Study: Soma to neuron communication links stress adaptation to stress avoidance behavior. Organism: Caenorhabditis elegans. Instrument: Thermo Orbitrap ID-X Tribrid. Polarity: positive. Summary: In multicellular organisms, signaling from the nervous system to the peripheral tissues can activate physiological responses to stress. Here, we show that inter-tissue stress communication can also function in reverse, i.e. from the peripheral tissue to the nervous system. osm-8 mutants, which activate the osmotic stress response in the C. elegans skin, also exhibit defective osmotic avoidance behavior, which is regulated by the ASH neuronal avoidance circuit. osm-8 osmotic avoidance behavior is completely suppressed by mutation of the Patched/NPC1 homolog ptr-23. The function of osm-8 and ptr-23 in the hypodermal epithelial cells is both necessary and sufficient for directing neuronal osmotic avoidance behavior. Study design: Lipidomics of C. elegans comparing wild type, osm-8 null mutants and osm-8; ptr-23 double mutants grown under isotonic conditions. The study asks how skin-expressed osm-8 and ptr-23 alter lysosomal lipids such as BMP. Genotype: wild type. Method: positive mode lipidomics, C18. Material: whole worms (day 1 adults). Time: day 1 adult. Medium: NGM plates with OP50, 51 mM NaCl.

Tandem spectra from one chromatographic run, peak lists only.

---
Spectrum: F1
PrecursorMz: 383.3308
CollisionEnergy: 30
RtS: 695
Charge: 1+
m_z: [73.2617,73.4762,79.0133,84.9535,89.4389,104.5089,383.3300]
RelativeIntensity: [3035,2549,3035,2469,2441,2803,10000]

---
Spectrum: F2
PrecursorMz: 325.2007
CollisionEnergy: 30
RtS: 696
m_z: [51.8365,68.8137,215.9755,317.3127]
RelativeIntensity: [8345,10000,9463,9961]

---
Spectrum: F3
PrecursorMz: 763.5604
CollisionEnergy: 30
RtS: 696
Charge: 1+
m_z: [184.0727,185.0771,186.0789,187.0819,465.1764,480.7532,631.0236]
RelativeIntensity: [10000,2915,3394,1035,1306,812,840]

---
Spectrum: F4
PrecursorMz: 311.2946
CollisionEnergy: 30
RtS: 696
m_z: [57.7342,60.6081,64.2255,92.0191,123.2060,126.3567,193.6198,234.7357]
RelativeIntensity: [7788,9321,8965,10000,8765,8115,8330,8667]

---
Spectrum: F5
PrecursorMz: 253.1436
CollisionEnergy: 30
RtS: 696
m_z: [61.8278,65.4964,85.4396,99.3276,127.4890,154.1922,188.8902]
RelativeIntensity: [8345,7832,10000,9146,8330,8433,7646]

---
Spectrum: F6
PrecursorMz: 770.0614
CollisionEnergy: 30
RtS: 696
m_z: [86.0964,146.9816,184.0732,490.3302,586.4931,597.4831,710.4828]
RelativeIntensity: [949,2537,10000,521,801,517,412]

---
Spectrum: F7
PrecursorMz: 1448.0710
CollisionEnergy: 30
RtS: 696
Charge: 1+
m_z: [150.0679,184.0735,902.9821,998.8146,1441.7101]
RelativeIntensity: [1516,10000,1532,1578,1831]

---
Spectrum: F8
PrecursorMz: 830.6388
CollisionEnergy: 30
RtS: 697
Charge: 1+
m_z: [146.9812,184.0732,575.5046,647.4966,771.4996,772.5920]
RelativeIntensity: [1648,10000,631,2437,494,506]

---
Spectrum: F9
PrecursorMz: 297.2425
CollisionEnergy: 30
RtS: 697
m_z: [59.0137,69.4323,127.2031,137.2359,149.0389,191.4612]
RelativeIntensity: [8472,8125,8979,8682,10000,8794]

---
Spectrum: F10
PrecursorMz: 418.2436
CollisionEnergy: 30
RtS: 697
m_z: [56.8854,70.7492,83.0000,84.6077,262.9723,307.4861]
RelativeIntensity: [8643,10000,8638,7900,9570,9268]

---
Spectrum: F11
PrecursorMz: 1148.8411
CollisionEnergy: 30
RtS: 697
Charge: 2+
m_z: [184.0733,198.2278,490.3325,554.9139,575.4971,597.4880,668.9589,758.5716,780.5445,2278.7781]
RelativeIntensity: [10000,1067,1620,1144,1179,2002,1052,1610,2496,1342]

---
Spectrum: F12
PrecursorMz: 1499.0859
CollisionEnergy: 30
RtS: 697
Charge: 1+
m_z: [184.0732,185.0771,758.5752,759.5775]
RelativeIntensity: [10000,584,568,617]

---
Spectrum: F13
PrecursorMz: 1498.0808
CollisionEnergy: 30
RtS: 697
m_z: [184.0523,184.0732,758.5634]
RelativeIntensity: [454,10000,1193]

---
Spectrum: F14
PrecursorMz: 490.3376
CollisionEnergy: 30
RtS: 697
m_z: [54.0743,60.0346,63.8014,77.7906,85.8410,287.2362,386.5280]
RelativeIntensity: [8911,7778,10000,7847,8135,8003,9258]

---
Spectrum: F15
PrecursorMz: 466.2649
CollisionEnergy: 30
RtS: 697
m_z: [99.5571,138.4790,139.6450,181.5478]
RelativeIntensity: [9941,9058,10000,8506]

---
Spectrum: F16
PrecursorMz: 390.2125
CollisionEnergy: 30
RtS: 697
m_z: [55.4876,61.4715,65.2915,73.3983,149.0232,218.2535,344.3073]
RelativeIntensity: [1396,1414,1486,1531,10000,1481,1472]

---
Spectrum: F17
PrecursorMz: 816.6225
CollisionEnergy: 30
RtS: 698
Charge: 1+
m_z: [184.0731,758.5708]
RelativeIntensity: [10000,843]

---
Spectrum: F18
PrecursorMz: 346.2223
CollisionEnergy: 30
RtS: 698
m_z: [54.7801,58.8680,59.1007,64.4591,76.2246,144.9271,218.2393,252.2039]
RelativeIntensity: [9741,9385,8950,8320,8984,10000,9902,9399]

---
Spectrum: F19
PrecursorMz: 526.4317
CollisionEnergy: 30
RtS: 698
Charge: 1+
m_z: [71.8999,72.8751,89.0596,133.0862]
RelativeIntensity: [2172,2163,10000,8955]

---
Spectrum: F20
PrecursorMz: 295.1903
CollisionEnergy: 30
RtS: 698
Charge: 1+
m_z: [53.6809,71.5336,91.9484]
RelativeIntensity: [9102,10000,9902]

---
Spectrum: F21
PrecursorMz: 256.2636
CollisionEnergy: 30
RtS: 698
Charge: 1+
m_z: [53.0095,79.0450,256.2614]
RelativeIntensity: [1738,1897,10000]

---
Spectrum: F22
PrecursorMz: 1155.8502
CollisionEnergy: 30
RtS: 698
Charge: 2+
m_z: [161.2345,184.0731,490.3330,758.5803,777.8337,780.5554,794.5712,901.6355]
RelativeIntensity: [1146,10000,1792,1287,1260,1713,1436,1200]

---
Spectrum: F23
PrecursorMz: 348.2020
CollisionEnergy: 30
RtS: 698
m_z: [65.8992,107.9586,113.0590,280.3234,300.3148]
RelativeIntensity: [7002,7397,10000,7549,8467]

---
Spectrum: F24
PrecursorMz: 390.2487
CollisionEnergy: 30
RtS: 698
m_z: [92.5700,96.6110,124.0166,149.0230,182.4873]
RelativeIntensity: [1215,1350,1301,10000,1222]

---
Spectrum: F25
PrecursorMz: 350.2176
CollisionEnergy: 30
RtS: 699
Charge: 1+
m_z: [52.7442,69.5415,114.8628,122.2349,171.2942,296.7889]
RelativeIntensity: [10000,9780,8735,9985,8081,8208]

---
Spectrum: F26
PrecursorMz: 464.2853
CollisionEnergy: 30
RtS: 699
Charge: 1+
m_z: [62.2452,82.3353,121.2342,174.7590,228.3177,411.0287]
RelativeIntensity: [8491,7441,7607,7651,9365,10000]

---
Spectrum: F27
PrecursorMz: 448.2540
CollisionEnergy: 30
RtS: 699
m_z: [88.1119,100.2663,104.5639,274.9210,345.5406]
RelativeIntensity: [9580,10000,9580,7974,9448]

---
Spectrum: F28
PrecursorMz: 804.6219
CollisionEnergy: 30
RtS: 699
m_z: [168.8119,184.0734,419.3190]
RelativeIntensity: [437,10000,401]

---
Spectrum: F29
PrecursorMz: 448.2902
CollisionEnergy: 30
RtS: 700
m_z: [88.1123,139.0482,349.3356,349.7207,373.8254]
RelativeIntensity: [10000,6680,6494,6616,7100]

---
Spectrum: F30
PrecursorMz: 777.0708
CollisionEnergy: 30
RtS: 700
m_z: [86.0964,146.9821,184.0731,185.0767,186.0777,187.0815,337.2752,490.3267]
RelativeIntensity: [837,1506,10000,2925,3306,856,1705,642]

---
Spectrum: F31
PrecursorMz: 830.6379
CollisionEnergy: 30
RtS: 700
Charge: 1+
m_z: [146.9825,172.9206,184.0732,185.0773,649.5092,791.8918]
RelativeIntensity: [1322,694,10000,908,1409,746]

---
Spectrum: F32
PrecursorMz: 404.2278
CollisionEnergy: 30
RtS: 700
m_z: [70.6431,77.8052,126.5372,135.2749,235.7280,283.6028]
RelativeIntensity: [9668,9434,10000,9365,8770,9546]

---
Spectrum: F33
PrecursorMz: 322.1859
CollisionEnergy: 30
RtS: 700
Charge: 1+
m_z: [62.7508,111.0815,121.6326,132.5606,155.3178,223.3317,244.3469]
RelativeIntensity: [9131,7759,9502,10000,8682,8423,9741]

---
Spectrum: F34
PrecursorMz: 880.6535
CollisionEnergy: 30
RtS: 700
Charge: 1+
m_z: [184.0732,225.2223,226.7401,263.7425,285.8400,495.5689,586.2983,680.4579,810.9619]
RelativeIntensity: [10000,739,669,682,804,906,828,828,847]

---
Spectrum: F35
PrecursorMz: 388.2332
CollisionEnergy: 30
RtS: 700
m_z: [73.7458,81.5007,88.1120,140.5858,161.6363,168.0602,168.4321,195.1413,278.6064]
RelativeIntensity: [3420,3284,10000,3030,3193,3237,3220,3445,3472]

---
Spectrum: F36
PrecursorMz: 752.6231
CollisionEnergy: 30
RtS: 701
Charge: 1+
m_z: [184.0733,184.1690,202.1080,302.1969,327.2911,368.3518,369.3549,611.5073,652.5261,752.6260]
RelativeIntensity: [10000,1255,734,1487,1315,3782,3201,2003,1216,7559]

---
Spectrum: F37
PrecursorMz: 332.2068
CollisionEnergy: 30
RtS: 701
m_z: [70.0559,92.6855,123.6989,169.0872,232.3463,277.6361,301.8699]
RelativeIntensity: [7246,7637,7271,10000,8394,8438,8462]

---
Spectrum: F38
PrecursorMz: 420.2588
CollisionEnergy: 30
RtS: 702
m_z: [78.0654,113.0595,178.1662,217.1458,233.1608,317.0284]
RelativeIntensity: [7500,7822,10000,7246,7212,7510]

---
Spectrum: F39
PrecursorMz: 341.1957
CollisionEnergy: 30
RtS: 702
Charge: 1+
m_z: [52.3903,62.5589,66.7589,67.3641,113.6720]
RelativeIntensity: [9546,8721,10000,9717,9468]

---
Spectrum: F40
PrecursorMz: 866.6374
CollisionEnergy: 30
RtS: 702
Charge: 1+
m_z: [184.0730,221.0538,265.7512,410.2155,478.9958]
RelativeIntensity: [10000,883,820,814,823]

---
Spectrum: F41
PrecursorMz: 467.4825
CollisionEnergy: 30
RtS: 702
m_z: [166.1082,167.0998,182.0655,234.0426]
RelativeIntensity: [8149,8789,10000,9082]

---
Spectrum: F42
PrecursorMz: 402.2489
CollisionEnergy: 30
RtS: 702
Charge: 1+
m_z: [67.6479,88.1120,113.8357,141.2506,158.3667,172.0661,368.9510]
RelativeIntensity: [6636,10000,6685,7134,6943,7393,7930]

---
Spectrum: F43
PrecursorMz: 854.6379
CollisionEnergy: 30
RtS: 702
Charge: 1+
m_z: [184.0731,796.5872]
RelativeIntensity: [10000,750]

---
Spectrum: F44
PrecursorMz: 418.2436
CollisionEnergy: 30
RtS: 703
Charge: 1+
m_z: [88.1122,102.2647,132.7648]
RelativeIntensity: [10000,6582,6323]

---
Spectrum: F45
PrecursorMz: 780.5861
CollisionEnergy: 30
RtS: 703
m_z: [86.0961,146.9815,184.0731,353.3062,354.3084,575.5020,597.4848,598.4918,639.5250,721.4768]
RelativeIntensity: [2235,7812,10000,427,622,2544,4526,495,1392,2944]

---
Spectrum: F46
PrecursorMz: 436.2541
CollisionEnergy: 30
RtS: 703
m_z: [71.0854,113.8473,129.9473,149.0238,398.2167]
RelativeIntensity: [4521,3184,3083,10000,3694]

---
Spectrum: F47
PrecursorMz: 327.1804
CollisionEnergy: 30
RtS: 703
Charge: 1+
m_z: [71.0021,85.3802]
RelativeIntensity: [9312,10000]

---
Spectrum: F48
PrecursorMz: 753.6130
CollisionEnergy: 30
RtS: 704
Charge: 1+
m_z: [184.0733]
RelativeIntensity: [10000]

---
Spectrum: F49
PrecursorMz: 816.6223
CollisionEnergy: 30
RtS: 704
m_z: [121.8517,155.1804,177.0575,184.0732]
RelativeIntensity: [580,781,676,10000]

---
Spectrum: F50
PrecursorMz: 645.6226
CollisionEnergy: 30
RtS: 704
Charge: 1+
m_z: [69.4975,110.9771,272.0172,289.4066]
RelativeIntensity: [8135,9062,10000,8403]

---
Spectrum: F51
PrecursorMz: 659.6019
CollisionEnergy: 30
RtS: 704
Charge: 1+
m_z: [113.0597,133.0857,155.8497,160.0491,173.0806,268.1630,271.7135]
RelativeIntensity: [10000,5054,4617,4736,5986,4241,4114]

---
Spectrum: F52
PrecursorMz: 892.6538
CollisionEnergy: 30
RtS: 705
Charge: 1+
m_z: [184.0732,325.2954,533.7067,569.1190]
RelativeIntensity: [10000,525,527,438]

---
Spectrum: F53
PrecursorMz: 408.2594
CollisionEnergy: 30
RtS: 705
m_z: [71.9541,74.8973,133.1484,255.7487]
RelativeIntensity: [8843,9434,10000,8975]

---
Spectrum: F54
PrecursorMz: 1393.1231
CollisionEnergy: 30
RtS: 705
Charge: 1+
m_z: [243.8985,316.7710,598.4794,626.4850,644.7911]
RelativeIntensity: [7603,8423,10000,8960,9453]

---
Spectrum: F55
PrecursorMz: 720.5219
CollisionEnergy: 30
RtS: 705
m_z: [184.0730]
RelativeIntensity: [10000]

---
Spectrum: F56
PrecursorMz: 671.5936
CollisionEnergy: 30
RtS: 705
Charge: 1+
m_z: [81.7720,89.3647,119.1278,228.3097,359.7225,611.5762]
RelativeIntensity: [7988,7578,7603,8315,7915,10000]

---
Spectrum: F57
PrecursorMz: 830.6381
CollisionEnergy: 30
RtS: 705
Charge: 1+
m_z: [146.9816,184.0731,228.9420,341.3065,603.5298,625.5161,647.5004,648.5083,771.4928]
RelativeIntensity: [5684,5312,400,587,612,693,10000,1298,3164]

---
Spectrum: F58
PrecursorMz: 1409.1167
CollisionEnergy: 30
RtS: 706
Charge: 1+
m_z: [159.2072,184.0734,198.8311,368.9771]
RelativeIntensity: [1449,10000,1840,1550]

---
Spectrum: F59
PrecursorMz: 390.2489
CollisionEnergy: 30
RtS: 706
m_z: [94.0166,149.0226,167.0342,348.8287]
RelativeIntensity: [1810,10000,1638,1466]

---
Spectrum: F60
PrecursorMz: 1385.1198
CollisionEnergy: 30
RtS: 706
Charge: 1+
m_z: [174.1035,184.0738,429.8672]
RelativeIntensity: [3845,10000,4526]

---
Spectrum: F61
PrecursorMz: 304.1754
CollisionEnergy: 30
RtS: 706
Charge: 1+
m_z: [60.7535,73.7953,106.6798,117.7140,129.3145]
RelativeIntensity: [9521,9561,9614,9536,10000]

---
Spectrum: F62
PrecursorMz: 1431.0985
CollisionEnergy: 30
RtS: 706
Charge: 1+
m_z: [635.5024,636.5068,759.4919,760.4985,819.5706,891.4029]
RelativeIntensity: [10000,8296,5068,9033,7461,4758]

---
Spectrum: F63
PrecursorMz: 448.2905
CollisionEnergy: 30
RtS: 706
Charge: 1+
m_z: [72.9057,79.0559,88.1121,146.1258]
RelativeIntensity: [7251,7886,10000,8364]

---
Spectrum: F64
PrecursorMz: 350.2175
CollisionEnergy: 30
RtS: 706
m_z: [51.5565,52.5479,64.7677,73.0628,100.7561,183.4234,206.1903]
RelativeIntensity: [8818,8101,10000,9590,9805,7158,9863]

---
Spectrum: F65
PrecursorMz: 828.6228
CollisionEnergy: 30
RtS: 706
m_z: [170.0584,172.8653,184.0738,267.0280,601.5199]
RelativeIntensity: [2622,931,3474,838,10000]

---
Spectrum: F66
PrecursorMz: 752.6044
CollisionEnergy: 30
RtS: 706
m_z: [184.0733]
RelativeIntensity: [10000]

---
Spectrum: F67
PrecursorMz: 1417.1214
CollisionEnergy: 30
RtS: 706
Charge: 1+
m_z: [196.6166,405.0380,1159.8773]
RelativeIntensity: [7935,8242,10000]

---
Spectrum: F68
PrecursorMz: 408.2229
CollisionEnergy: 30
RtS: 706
m_z: [107.9141,115.9499,237.2423,242.0585,312.8009,337.6682]
RelativeIntensity: [8120,9253,10000,9502,8594,8530]

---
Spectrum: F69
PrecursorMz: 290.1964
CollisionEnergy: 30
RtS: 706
m_z: [51.0517,84.3308,100.3461,169.0863]
RelativeIntensity: [3772,3530,3345,10000]

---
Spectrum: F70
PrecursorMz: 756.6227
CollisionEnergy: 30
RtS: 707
m_z: [184.0732,185.0766,186.0777]
RelativeIntensity: [10000,3298,2175]

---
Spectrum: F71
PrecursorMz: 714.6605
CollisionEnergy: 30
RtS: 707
m_z: [82.6073,84.6649,102.1274,123.1159,287.5538]
RelativeIntensity: [981,1047,10000,1026,1093]

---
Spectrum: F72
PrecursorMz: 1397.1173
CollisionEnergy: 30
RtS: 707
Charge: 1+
m_z: [184.0743,188.8501,280.7619,324.2234,778.9980,1177.4368]
RelativeIntensity: [10000,2712,3181,2362,2783,3088]

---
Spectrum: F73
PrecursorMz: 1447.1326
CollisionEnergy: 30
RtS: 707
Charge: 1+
m_z: [184.0734,187.6677,195.5528,205.1709,207.4005,226.4573,470.9557]
RelativeIntensity: [10000,2637,3088,3108,3313,2496,3203]

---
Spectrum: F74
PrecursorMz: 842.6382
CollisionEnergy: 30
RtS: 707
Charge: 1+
m_z: [145.8727,184.0733,398.7147,654.2440]
RelativeIntensity: [745,10000,864,840]

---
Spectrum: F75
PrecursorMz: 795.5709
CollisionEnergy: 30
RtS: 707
m_z: [184.0733]
RelativeIntensity: [10000]

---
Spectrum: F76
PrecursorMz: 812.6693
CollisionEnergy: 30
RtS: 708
m_z: [184.0732,185.0766,186.0777]
RelativeIntensity: [10000,2321,1031]

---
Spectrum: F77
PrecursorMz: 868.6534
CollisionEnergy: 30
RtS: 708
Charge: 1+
m_z: [184.0732,185.0759,313.3398,484.8912]
RelativeIntensity: [10000,1080,757,707]

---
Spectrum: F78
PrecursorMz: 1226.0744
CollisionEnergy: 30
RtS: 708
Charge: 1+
m_z: [150.5015,173.0808,184.0742,736.8743]
RelativeIntensity: [3008,10000,4446,2974]

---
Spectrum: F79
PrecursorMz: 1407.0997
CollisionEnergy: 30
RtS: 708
m_z: [153.5565,360.8703,813.1537]
RelativeIntensity: [10000,8911,9341]

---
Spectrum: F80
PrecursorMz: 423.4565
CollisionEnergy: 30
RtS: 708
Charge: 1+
m_z: [91.5712,117.7810,128.5298,133.6688,165.0283,210.7432,258.0435]
RelativeIntensity: [9126,8857,8662,8892,10000,9272,8867]

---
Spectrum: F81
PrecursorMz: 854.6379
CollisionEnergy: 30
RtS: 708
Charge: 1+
m_z: [106.8881,184.0731,296.0862,399.9976,638.0602,796.5872]
RelativeIntensity: [555,10000,485,470,489,750]

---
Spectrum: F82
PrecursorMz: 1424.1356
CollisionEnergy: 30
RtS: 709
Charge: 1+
m_z: [169.6807,184.0739,473.6057]
RelativeIntensity: [4199,10000,3188]

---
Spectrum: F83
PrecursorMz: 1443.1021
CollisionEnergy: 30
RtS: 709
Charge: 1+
m_z: [164.9778,184.0729,202.2525,269.9553,290.7342,318.1164,329.3781,373.4624,647.5063,830.5583]
RelativeIntensity: [762,10000,883,917,810,768,792,919,2426,1173]

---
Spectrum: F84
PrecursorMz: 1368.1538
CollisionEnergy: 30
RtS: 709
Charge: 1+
m_z: [184.0745,387.0280,454.9489,638.0641]
RelativeIntensity: [10000,3184,2944,3218]

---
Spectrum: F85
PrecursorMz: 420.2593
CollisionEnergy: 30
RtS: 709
m_z: [66.2789,116.7919,151.7708,268.0741,388.4052]
RelativeIntensity: [10000,7686,7710,8408,7988]

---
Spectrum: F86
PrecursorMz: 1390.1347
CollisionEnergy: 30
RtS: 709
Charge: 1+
m_z: [204.9467,254.7499,258.2017,269.7631,353.3109,434.1970,542.7443,552.1131,637.5150,698.1171]
RelativeIntensity: [5977,5806,6323,5957,8262,5879,5835,6440,10000,6680]

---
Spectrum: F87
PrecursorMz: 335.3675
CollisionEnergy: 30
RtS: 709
m_z: [79.2843,100.7469,151.2634]
RelativeIntensity: [9424,10000,8643]

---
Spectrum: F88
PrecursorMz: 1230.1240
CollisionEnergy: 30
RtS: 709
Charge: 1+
m_z: [207.1509,268.6440,764.9638]
RelativeIntensity: [9795,9287,10000]

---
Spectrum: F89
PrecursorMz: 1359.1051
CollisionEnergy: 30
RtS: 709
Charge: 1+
m_z: [158.0350,179.1830,184.0736,446.4391,969.8523,982.8220]
RelativeIntensity: [6655,5986,10000,7275,6377,5835]

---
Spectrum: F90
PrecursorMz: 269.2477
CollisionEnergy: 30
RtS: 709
m_z: [55.1700,78.7019,90.8207,214.0106,261.6940]
RelativeIntensity: [9937,9048,10000,9507,9580]

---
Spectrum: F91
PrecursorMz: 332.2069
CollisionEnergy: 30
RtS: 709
m_z: [64.4753,65.8259,242.9315,265.7763,291.7445]
RelativeIntensity: [7437,8506,7651,7085,10000]

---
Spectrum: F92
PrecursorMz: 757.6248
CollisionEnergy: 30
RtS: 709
m_z: [86.0966,184.0732,185.0766,186.0777]
RelativeIntensity: [452,10000,1925,1760]

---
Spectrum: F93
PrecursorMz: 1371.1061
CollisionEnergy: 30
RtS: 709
m_z: [190.4106,258.4106]
RelativeIntensity: [10000,9844]

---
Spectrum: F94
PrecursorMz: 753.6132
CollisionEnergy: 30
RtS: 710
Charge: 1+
m_z: [184.0733]
RelativeIntensity: [10000]

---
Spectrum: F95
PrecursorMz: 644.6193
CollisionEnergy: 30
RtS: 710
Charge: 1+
m_z: [71.0813,89.0597,133.0856,258.8976,507.6187,511.2168,521.1852]
RelativeIntensity: [6846,10000,8726,7563,7720,8042,6636]

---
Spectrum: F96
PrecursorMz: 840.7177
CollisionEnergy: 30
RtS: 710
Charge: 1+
m_z: [184.0737,428.3419,607.0801,714.3630]
RelativeIntensity: [10000,2766,2668,2605]

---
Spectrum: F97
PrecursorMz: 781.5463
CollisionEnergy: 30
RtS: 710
m_z: [99.8521,184.0737,613.5209,640.5323]
RelativeIntensity: [3091,10000,4016,7793]

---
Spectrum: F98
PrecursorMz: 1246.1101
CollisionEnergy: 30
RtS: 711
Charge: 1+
m_z: [226.1863,387.2129,807.7474]
RelativeIntensity: [8223,6455,10000]

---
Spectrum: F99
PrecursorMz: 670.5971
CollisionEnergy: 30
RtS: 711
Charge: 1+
m_z: [98.9372,607.2059,639.1678,658.0795]
RelativeIntensity: [8784,9805,9131,10000]

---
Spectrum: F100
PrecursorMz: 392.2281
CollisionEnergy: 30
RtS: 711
m_z: [57.2397,130.7346,131.3730,149.0229,150.0264,187.3679,347.9871]
RelativeIntensity: [1018,1090,969,10000,5278,1000,1179]

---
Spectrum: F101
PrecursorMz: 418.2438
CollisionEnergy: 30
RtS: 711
m_z: [52.6289,86.2260,147.0016,164.8049,196.0650]
RelativeIntensity: [9893,8833,9531,9756,10000]

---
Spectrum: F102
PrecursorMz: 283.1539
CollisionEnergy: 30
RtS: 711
m_z: [57.6895,101.5933,209.6510,230.3143]
RelativeIntensity: [8662,8691,10000,9087]

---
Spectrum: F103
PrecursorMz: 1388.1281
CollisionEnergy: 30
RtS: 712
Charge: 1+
m_z: [146.9817,165.0241,461.0341,570.5452,592.5301,638.2594,702.9342,716.5256,775.5927]
RelativeIntensity: [8691,1945,2008,4053,8530,1952,2158,7173,10000]

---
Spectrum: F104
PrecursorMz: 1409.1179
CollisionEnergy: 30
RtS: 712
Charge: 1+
m_z: [146.1442,179.2265,189.8101,378.0067,532.0020,709.1599,748.5233,1200.2029]
RelativeIntensity: [7139,7974,7788,8672,8608,10000,8169,7534]

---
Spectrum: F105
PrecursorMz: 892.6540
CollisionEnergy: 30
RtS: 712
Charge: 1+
m_z: [121.4972,184.0729,282.9876,440.8344]
RelativeIntensity: [1019,10000,1140,1115]

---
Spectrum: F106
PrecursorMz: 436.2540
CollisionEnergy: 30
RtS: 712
m_z: [63.2967,92.7489,98.2052,98.9205,312.7763]
RelativeIntensity: [10000,9766,9185,9614,9507]

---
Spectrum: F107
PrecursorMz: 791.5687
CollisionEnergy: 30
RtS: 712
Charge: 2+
m_z: [162.9556,184.0730,511.3894,592.5324,647.5029,651.5352,732.4990,733.5082,775.6017,791.5690]
RelativeIntensity: [1899,10000,789,786,720,1663,2385,828,757,831]

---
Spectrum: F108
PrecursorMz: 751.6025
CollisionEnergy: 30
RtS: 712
m_z: [184.0732]
RelativeIntensity: [10000]

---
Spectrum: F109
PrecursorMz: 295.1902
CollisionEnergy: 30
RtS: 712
m_z: [56.7133,66.5935,94.9008,175.5985,198.7621]
RelativeIntensity: [8711,7695,8223,7773,10000]

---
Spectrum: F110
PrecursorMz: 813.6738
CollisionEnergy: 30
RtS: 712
m_z: [86.0965,184.0731,185.0765,186.0774]
RelativeIntensity: [434,10000,3025,1998]

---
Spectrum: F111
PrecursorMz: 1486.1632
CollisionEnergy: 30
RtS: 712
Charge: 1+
m_z: [184.0730,208.2403,208.2675,565.4787,753.6208]
RelativeIntensity: [10000,456,441,462,530]

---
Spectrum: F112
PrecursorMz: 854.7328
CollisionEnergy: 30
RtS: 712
m_z: [123.9303,153.9406,183.9260,184.0733,206.8983,211.7662,286.8155,307.9524,667.8411,848.3790]
RelativeIntensity: [1128,1328,1225,10000,1227,1282,1145,1262,1321,1320]

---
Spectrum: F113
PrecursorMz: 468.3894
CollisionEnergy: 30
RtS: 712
m_z: [52.8978,89.0599,107.8814,194.0766]
RelativeIntensity: [7383,10000,7505,6870]

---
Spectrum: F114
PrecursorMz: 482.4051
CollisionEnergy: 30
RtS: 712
m_z: [89.0597,133.0861,214.8551,242.0836,283.1730,437.4718]
RelativeIntensity: [6143,10000,3191,3230,3042,2791]

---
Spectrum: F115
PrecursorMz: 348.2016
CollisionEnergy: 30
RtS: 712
m_z: [154.8014,170.0821,239.8528,252.9392]
RelativeIntensity: [9341,10000,8750,9453]

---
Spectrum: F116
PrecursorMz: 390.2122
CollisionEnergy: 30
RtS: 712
m_z: [59.4462,61.8527,101.8038,149.0225,227.1147]
RelativeIntensity: [1895,1925,1884,10000,1783]

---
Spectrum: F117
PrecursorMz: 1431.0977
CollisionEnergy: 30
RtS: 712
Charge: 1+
m_z: [161.0700,675.4815,912.7261,1086.5009]
RelativeIntensity: [9316,10000,9634,9653]

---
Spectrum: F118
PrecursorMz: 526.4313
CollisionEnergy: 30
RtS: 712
m_z: [89.0597,133.0860,167.0237,231.1177,271.1544]
RelativeIntensity: [10000,9380,3684,3484,3831]
